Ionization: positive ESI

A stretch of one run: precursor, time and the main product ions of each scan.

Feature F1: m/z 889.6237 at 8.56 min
VS over 50%	889.6227
W up to 4%	190.9015 227.2024 385.1752 510.2643

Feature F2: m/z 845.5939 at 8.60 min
VS over 50%	845.5964
W up to 4%	190.9000 227.2007 228.2089 311.1499 842.5552 843.6140

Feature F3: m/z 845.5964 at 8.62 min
VS over 50%	845.5950
W up to 4%	228.2090 844.0822

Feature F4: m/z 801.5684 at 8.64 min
VS over 50%	801.5693
W up to 4%	193.0872 227.1998 228.2043 522.2260 538.5230 799.3887

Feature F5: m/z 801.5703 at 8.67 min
VS over 50%	801.5682
W up to 4%	121.1029 504.2697

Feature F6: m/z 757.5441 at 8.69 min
VS over 50%	757.5437
W up to 4%	80.9492 227.2001 228.2081 284.8168 486.2704 755.6006

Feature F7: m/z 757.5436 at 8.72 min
VS over 50%	757.5441
W up to 4%	184.0728 284.8143 337.2526 435.2428 755.5287 755.6044

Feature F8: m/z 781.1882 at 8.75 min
VS over 50%	781.1868
M 4 to 15%	299.0608 355.0688 356.0713 357.0688
W up to 4%	149.0442 165.0907 167.0557 223.0630 224.0636 225.0438 267.0022 268.9963 281.0505 282.0558 283.0503 285.0116 286.0127 287.0089 300.0637 301.0608 341.0211 342.0155 343.0177 358.0686 359.0262 360.0301 361.0257 371.0987 372.1031 373.1018 429.0905 430.0936 431.0859 432.0887 447.1228

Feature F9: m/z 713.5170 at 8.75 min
VS over 50%	713.5165
W up to 4%	158.0793 414.3028 421.2084 710.1580 710.6244 711.4484 711.5132

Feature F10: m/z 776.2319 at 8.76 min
VS over 50%	355.0711
S 15 to 50%	223.0629 281.0511 285.0101 299.0627 341.0160 356.0710 357.0703 359.0273 371.0997 429.0900
M 4 to 15%	73.0462 147.0674 149.0463 167.0558 207.0329 224.0651 225.0450 266.9998 282.0508 283.0506 286.0095 297.0835 300.0640 301.0612 342.0177 360.0264 361.0257 372.1021 373.0889 415.0357 430.0886 431.0904 445.1219 503.1065 772.6737

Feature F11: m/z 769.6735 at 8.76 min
VS over 50%	769.6718
S 15 to 50%	179.0009 194.9965 488.2800
M 4 to 15%	164.9858 180.0029 180.9803 195.9967 196.9887 197.0141 198.9909 210.9918 213.0060 214.9865 229.0007 249.0753 281.0989 449.2851 450.2988 464.2804 465.2819 489.2831 766.5016
W up to 4%	148.0044 198.0125 214.0092 216.9808 229.9995 230.9996 263.0971 269.0984 321.2621 417.2683 435.2789 451.2948 466.2819

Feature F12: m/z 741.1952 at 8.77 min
VS over 50%	281.0513 299.0618 359.0294
S 15 to 50%	147.0662 149.0458 221.0841 225.0419 239.0963 282.0520 300.0631 301.0568 341.0177 344.9785 355.0731 361.0261 415.0337 416.0353
M 4 to 15%	150.0452 167.0549 207.0317 222.0852 223.0861 226.0447 240.1000 241.0951 283.0466 285.0109 326.9682 342.0215 343.0155 356.0691 357.0651 360.0258 430.0871 488.2825 503.1084
